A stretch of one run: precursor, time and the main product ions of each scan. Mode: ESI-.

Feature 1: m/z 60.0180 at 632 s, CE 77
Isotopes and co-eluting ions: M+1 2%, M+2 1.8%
60.017;999

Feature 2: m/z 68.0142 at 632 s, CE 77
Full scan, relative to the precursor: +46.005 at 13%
68.014;999
50.004;440
49.521;201
43.317;189
40.364;179

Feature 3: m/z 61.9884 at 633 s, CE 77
61.988;999
45.994;68

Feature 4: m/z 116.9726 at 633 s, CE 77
99.926;999
59.039;130
64.002;119

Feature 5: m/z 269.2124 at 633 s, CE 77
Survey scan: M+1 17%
269.215;999
88.028;519
120.606;515
92.633;481

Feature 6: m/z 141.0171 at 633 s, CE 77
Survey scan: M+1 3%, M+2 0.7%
59.014;999

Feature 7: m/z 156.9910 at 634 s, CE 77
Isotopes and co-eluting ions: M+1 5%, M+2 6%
59.014;999
104.746;53
66.134;47

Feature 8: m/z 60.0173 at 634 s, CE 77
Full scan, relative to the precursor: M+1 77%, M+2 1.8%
60.017;999

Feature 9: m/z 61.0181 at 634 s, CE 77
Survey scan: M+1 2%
61.018;999

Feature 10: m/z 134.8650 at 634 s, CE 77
134.866;999
99.926;234
49.580;41

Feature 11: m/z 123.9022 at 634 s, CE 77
123.902;999
95.482;72
81.538;72

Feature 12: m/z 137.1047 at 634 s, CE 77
137.104;999
99.926;245
113.110;148

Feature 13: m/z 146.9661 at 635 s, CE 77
61.988;999
45.993;37

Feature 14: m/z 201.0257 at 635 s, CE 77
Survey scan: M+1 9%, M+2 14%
59.014;999
201.026;68
157.036;50
159.019;20
198.884;18

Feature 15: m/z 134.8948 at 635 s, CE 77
134.895;999
99.926;174
86.666;26
89.742;25
66.688;23
78.435;23

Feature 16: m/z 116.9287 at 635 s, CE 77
116.929;999
99.926;364
65.492;50
88.660;42

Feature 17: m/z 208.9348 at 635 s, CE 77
78.121;999
190.634;973
50.109;861

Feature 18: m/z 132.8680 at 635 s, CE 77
132.868;999
79.042;40
65.460;39
58.720;38
40.857;35

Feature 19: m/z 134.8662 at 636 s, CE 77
134.866;999
99.926;212
71.167;35
74.760;32

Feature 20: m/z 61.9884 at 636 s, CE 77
61.988;999
45.994;66

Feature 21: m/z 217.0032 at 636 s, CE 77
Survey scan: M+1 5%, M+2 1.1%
59.014;999
174.993;324
217.003;77
172.133;28
104.119;27

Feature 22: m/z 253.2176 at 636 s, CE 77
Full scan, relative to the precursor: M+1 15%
253.217;999
57.156;129

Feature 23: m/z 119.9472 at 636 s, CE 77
61.988;999
52.010;102
109.769;102
78.286;85

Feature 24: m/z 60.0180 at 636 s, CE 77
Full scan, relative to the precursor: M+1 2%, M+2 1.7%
60.017;999

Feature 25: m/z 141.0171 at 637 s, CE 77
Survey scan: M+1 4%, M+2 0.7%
59.014;999

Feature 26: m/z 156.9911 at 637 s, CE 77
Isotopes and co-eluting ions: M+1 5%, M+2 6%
59.014;999
130.481;59
92.508;52
112.423;44
79.398;43

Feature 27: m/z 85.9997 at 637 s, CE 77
86.000;999
40.007;716
65.879;430
63.375;394
71.296;379
58.290;355

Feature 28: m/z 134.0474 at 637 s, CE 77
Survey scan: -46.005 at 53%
134.047;999
80.965;259
74.654;127
54.207;121

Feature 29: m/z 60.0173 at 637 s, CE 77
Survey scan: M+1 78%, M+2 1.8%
60.017;999

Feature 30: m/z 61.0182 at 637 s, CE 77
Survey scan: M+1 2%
61.018;999

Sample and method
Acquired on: Thermo Orbitrap Exploris 240
Run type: blank
Sample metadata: material: Bacterial cells
Dataset: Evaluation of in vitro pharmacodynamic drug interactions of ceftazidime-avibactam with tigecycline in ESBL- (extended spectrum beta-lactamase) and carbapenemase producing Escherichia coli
